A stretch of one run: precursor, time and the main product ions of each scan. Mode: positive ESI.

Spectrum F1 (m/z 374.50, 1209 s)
# main peaks [> 25 %]
149.022, 199.921, 319.261, 331.264, 343.261, 349.275, 351.297, 351.932, 355.069, 361.271

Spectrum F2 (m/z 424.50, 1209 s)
# main peaks [> 25 %]
331.264, 355.266, 373.276, 375.296, 389.342, 391.292, 401.308, 403.326, 413.342, 421.334

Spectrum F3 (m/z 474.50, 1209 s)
# main peaks [> 25 %]
411.323, 413.336, 429.334, 431.351, 445.330, 447.345, 449.359, 463.337, 465.355, 466.341

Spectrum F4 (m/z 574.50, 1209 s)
# main peaks [> 25 %]
371.228, 551.372, 555.360, 556.444, 557.366, 559.389, 561.413, 562.413, 567.318, 571.342

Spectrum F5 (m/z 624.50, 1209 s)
# main peaks [> 25 %]
355.068, 415.254, 540.449, 600.464, 601.470, 603.386, 610.186, 611.180, 612.179, 621.391

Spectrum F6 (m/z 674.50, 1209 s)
# main peaks [> 25 %]
429.086, 584.471, 658.505, 661.409, 663.431, 664.434, 665.430, 666.427, 667.451, 672.511

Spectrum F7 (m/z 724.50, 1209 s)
# main peaks [> 25 %]
628.491, 702.531, 703.399, 703.528, 705.431, 707.394, 709.437, 715.495, 716.528, 720.447

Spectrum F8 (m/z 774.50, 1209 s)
# main peaks [> 25 %]
672.529, 753.469, 754.474, 758.217, 759.232, 759.517, 760.564, 761.562, 767.512, 768.494

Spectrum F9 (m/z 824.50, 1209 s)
# main peaks [> 25 %]
801.506, 802.590, 803.553, 804.552, 810.545, 811.515, 814.546, 815.480, 820.615, 821.590

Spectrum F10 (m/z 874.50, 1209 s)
# main peaks [> 25 %]
851.561, 855.536, 856.529, 860.491, 868.596, 869.565
# other peaks [≤ 25 %]
859.573, 861.487, 864.620, 867.446

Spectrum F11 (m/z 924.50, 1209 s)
# main peaks [> 25 %]
546.332, 548.351, 905.529, 906.666, 907.683, 912.534, 918.581, 920.594, 921.445, 922.009

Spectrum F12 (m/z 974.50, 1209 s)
# main peaks [> 25 %]
487.339, 503.325, 505.338, 527.308, 529.343, 530.361, 953.456, 955.524, 965.538, 966.682

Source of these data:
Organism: Homo sapiens
Instrument: TripleTOF 5600+
Sample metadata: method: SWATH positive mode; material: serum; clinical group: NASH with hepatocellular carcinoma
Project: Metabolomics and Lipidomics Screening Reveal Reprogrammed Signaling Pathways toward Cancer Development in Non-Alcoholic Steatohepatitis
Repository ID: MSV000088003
